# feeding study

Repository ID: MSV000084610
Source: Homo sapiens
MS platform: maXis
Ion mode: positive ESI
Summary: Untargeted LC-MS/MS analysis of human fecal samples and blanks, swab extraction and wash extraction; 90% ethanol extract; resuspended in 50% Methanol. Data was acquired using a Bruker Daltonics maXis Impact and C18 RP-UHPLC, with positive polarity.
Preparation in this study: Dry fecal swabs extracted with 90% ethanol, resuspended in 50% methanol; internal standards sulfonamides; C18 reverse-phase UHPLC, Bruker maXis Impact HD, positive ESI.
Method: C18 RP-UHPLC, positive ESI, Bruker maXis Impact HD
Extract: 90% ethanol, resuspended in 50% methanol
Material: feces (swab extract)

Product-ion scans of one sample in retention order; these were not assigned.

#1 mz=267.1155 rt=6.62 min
102.126 29
107.083 26
119.084 51
121.098 39
123.078 100
133.100 35
139.005 29
186.217 72
209.074 44
267.112 30

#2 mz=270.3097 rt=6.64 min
97.063 1
102.126 3
123.078 2
137.093 1
151.108 1
184.202 3
186.218 35
187.222 2
270.310 100

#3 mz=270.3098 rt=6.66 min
102.126 6
109.062 1
123.078 2
137.093 1
139.072 2
149.130 1
184.204 2
186.218 32
187.221 4
270.310 100

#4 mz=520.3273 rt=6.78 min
104.105 16
111.079 21
123.039 18
123.077 17
137.096 13
165.086 14
181.081 24
184.070 100
253.136 12
520.322 16

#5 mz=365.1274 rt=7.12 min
111.043 15
111.077 11
121.060 13
123.076 34
125.057 14
137.093 16
165.085 14
309.157 12
363.171 11
365.125 100

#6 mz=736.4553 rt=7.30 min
89.057 14
99.042 12
123.038 15
133.082 37
137.055 16
177.108 27
195.094 12
209.074 12
309.271 100
310.275 19

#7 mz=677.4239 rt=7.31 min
89.057 12
123.039 7
133.083 25
144.073 5
166.086 7
177.109 16
221.133 6
309.272 100
310.276 23
311.278 5

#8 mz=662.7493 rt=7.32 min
89.057 18
123.038 6
124.078 4
133.083 28
144.074 9
166.087 7
177.108 19
197.074 6
309.272 100
310.275 28

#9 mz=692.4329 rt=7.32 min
89.058 16
123.038 10
123.080 7
133.082 39
177.109 15
197.075 8
221.134 8
309.272 100
310.275 21
329.147 8

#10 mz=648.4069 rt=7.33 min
89.058 19
102.066 6
123.038 5
133.083 35
144.074 7
166.087 5
177.108 17
221.134 5
309.272 100
310.277 19

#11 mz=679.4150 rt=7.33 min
89.058 18
123.039 11
123.078 8
133.084 22
137.055 10
144.074 11
177.107 16
209.073 9
309.272 100
310.277 21

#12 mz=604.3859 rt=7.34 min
89.058 21
123.040 12
123.078 7
133.084 34
144.074 8
166.086 7
177.107 13
181.079 7
309.273 100
310.276 23

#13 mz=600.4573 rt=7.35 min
89.058 20
123.040 9
123.078 12
133.084 56
137.054 9
177.109 27
209.074 14
295.144 10
309.273 100
310.275 13

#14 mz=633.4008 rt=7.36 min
89.058 24
123.040 27
123.076 19
133.083 20
137.054 20
197.076 23
209.075 17
211.088 17
309.272 100
633.401 16

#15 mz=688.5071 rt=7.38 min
89.058 29
123.039 41
133.083 100
177.109 35
195.096 27
197.076 25
237.102 32
309.273 24
671.484 34
688.508 26

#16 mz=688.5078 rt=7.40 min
89.058 44
123.038 50
133.083 100
137.056 55
177.109 78
181.079 59
197.074 59
255.116 62
309.271 53
329.155 40

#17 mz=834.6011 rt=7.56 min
89.059 25
123.040 37
123.079 22
133.083 100
137.056 20
177.110 38
181.082 23
197.078 21
209.077 31
834.601 75

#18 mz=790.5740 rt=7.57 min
89.058 44
123.041 22
123.078 26
133.083 100
177.109 70
181.078 24
197.074 36
237.107 21
773.547 39
790.576 70

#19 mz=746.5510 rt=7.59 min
89.058 30
123.039 19
123.079 17
133.084 100
137.056 23
177.109 44
195.097 17
221.135 22
729.524 26
746.547 62

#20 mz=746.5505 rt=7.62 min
89.058 31
123.039 36
133.083 100
137.056 16
177.110 68
181.080 17
197.076 19
221.136 20
729.525 34
746.549 62

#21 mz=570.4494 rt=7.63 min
89.058 57
123.040 56
133.084 100
137.054 29
177.110 58
183.059 24
197.076 23
237.107 23
267.116 27
371.223 23

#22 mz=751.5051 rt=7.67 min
123.040 2
123.078 2
133.085 2
137.094 1
197.078 1
223.092 1
237.106 1
353.152 1
749.376 1
751.505 100

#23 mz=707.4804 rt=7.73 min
99.042 2
123.040 3
123.079 3
137.055 3
181.080 2
197.076 3
209.078 3
237.106 2
255.118 2
707.481 100

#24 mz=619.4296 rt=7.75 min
331.947 3
393.965 6
413.971 4
415.963 2
455.982 4
475.987 6
477.984 9
539.997 24
558.005 9
619.430 100

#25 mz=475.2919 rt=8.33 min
97.063 7
123.080 8
197.076 8
251.044 98
252.047 12
255.120 6
307.107 100
308.108 21
363.168 91
364.170 18

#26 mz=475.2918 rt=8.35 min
123.040 7
123.079 10
181.081 7
251.044 100
252.047 13
307.106 94
308.110 13
363.167 63
364.174 19
419.234 6

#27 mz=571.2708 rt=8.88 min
123.041 86
137.056 45
195.098 34
197.079 53
209.079 62
237.108 34
255.118 31
267.119 45
329.154 64
569.399 100

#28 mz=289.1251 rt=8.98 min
83.049 6
93.072 7
97.065 11
107.083 7
109.066 10
113.059 10
123.081 20
133.101 11
137.095 7
289.124 100

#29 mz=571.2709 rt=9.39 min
123.041 100
137.057 53
181.084 78
193.080 32
195.098 37
197.079 62
209.076 48
237.109 51
255.121 42
329.155 49

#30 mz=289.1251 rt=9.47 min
95.046 5
97.065 6
105.070 5
109.063 8
111.081 8
121.101 6
123.079 15
133.099 5
139.108 8
289.124 100

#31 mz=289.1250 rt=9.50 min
95.085 11
97.063 8
99.044 7
111.045 10
123.081 15
125.095 7
137.096 7
139.111 7
287.110 8
289.125 100

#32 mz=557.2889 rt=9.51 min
123.041 84
137.057 47
181.083 100
193.082 43
195.098 45
209.079 52
223.093 54
237.108 67
255.118 47
295.150 59

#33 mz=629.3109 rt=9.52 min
123.041 100
137.056 49
181.084 60
183.065 38
197.076 53
209.078 57
237.109 43
255.120 37
311.147 48
329.156 58

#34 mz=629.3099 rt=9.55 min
123.041 91
137.057 75
181.083 72
195.097 45
197.078 47
209.079 55
237.108 59
255.118 49
311.145 49
329.155 100

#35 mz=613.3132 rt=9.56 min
123.042 100
123.079 48
137.057 47
181.082 64
195.099 50
197.077 49
209.076 62
237.108 53
295.149 49
329.155 67

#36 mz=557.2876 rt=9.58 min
123.042 100
181.083 71
195.099 36
209.077 35
237.108 52
251.125 33
255.118 49
295.151 43
311.143 34
329.156 39

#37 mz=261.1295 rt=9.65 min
97.064 7
107.085 5
109.097 5
119.084 4
121.100 6
123.081 9
127.074 4
139.075 5
259.114 15
261.130 100

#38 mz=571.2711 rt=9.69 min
123.042 100
137.057 49
181.083 83
195.099 45
197.077 52
209.077 76
211.093 43
237.109 76
267.120 50
329.156 69

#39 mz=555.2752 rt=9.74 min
123.042 94
137.057 49
179.104 45
181.083 100
195.098 54
197.077 55
209.079 50
237.109 55
295.148 57
552.635 94

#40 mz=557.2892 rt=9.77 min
123.041 84
137.057 51
181.083 100
195.098 66
197.078 57
209.078 68
237.108 48
255.120 64
283.114 49
295.150 59

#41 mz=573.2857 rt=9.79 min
123.040 99
137.057 53
181.082 72
183.062 44
197.079 89
209.078 54
237.109 52
255.119 78
329.155 93
571.468 100

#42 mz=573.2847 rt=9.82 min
123.041 100
137.056 44
181.083 79
195.099 61
197.078 50
237.109 45
251.124 45
255.119 61
329.156 92
571.466 61

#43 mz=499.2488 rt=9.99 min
123.041 100
123.080 65
137.057 56
181.083 83
195.098 65
197.075 52
237.109 71
251.125 56
253.104 43
255.119 67

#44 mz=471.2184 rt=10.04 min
123.041 100
123.079 47
137.058 33
181.084 52
209.078 52
223.095 36
237.110 40
267.118 30
281.134 44
471.221 32

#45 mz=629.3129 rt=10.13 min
123.041 100
137.056 44
181.082 70
195.100 45
197.077 56
209.080 70
255.120 52
311.147 47
325.161 45
329.156 91

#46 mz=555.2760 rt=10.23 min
123.041 100
123.080 69
137.057 53
181.082 85
195.099 54
209.077 73
237.110 49
295.149 50
311.147 46
552.636 86

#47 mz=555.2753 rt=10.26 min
123.042 100
123.081 64
181.083 83
193.083 44
195.099 49
223.094 56
237.109 78
251.125 49
295.151 68
552.634 85

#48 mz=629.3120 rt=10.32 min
123.041 97
137.056 54
181.083 60
197.077 65
209.078 70
255.117 77
313.162 48
329.157 100
341.156 51
627.528 77

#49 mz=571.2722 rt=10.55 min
123.041 100
123.080 46
137.057 58
181.084 81
195.099 60
197.078 54
209.077 44
255.120 56
311.147 48
329.157 67

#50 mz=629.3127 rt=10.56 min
123.041 98
123.080 66
137.056 64
181.082 52
183.063 55
197.079 57
255.119 79
325.161 58
329.154 100
627.528 55

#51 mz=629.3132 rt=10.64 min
123.041 76
123.080 50
181.083 60
195.099 50
255.121 44
313.159 37
323.147 37
329.157 100
341.154 43
627.528 41

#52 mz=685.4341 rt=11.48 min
123.080 9
137.057 6
139.074 7
181.084 8
195.100 6
197.078 7
209.078 7
255.118 7
329.158 11
685.434 100

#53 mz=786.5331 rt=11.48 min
123.041 11
124.087 100
125.090 14
255.118 10
495.266 39
551.327 49
607.393 54
608.394 24
663.454 42
664.455 16

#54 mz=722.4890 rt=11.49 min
439.201 19
495.266 90
496.270 28
551.328 100
552.331 34
607.390 93
608.394 37
663.454 57
664.457 27
685.435 33

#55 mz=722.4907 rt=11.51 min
439.204 18
495.266 92
496.268 30
551.328 100
552.330 36
607.390 95
608.394 37
663.451 55
664.455 26
685.432 31

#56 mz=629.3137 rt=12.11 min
123.042 57
137.057 50
181.083 51
195.099 40
209.077 43
255.121 39
313.161 37
323.147 44
325.162 35
329.157 100

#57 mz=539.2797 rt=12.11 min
123.041 86
137.056 33
181.082 51
193.084 28
195.099 30
209.079 30
237.110 57
282.278 100
293.138 33
295.151 34

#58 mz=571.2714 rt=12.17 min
123.041 100
137.057 76
181.083 62
197.079 60
209.078 54
237.109 54
255.120 61
267.120 42
295.152 50
329.157 85

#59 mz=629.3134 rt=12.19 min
123.041 70
195.100 35
197.078 44
209.078 46
237.110 39
255.122 46
313.163 34
325.162 32
329.157 100
341.159 32

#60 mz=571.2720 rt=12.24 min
123.041 100
137.056 41
181.083 80
197.079 47
209.078 56
223.094 41
237.109 51
255.122 58
267.120 40
329.155 60
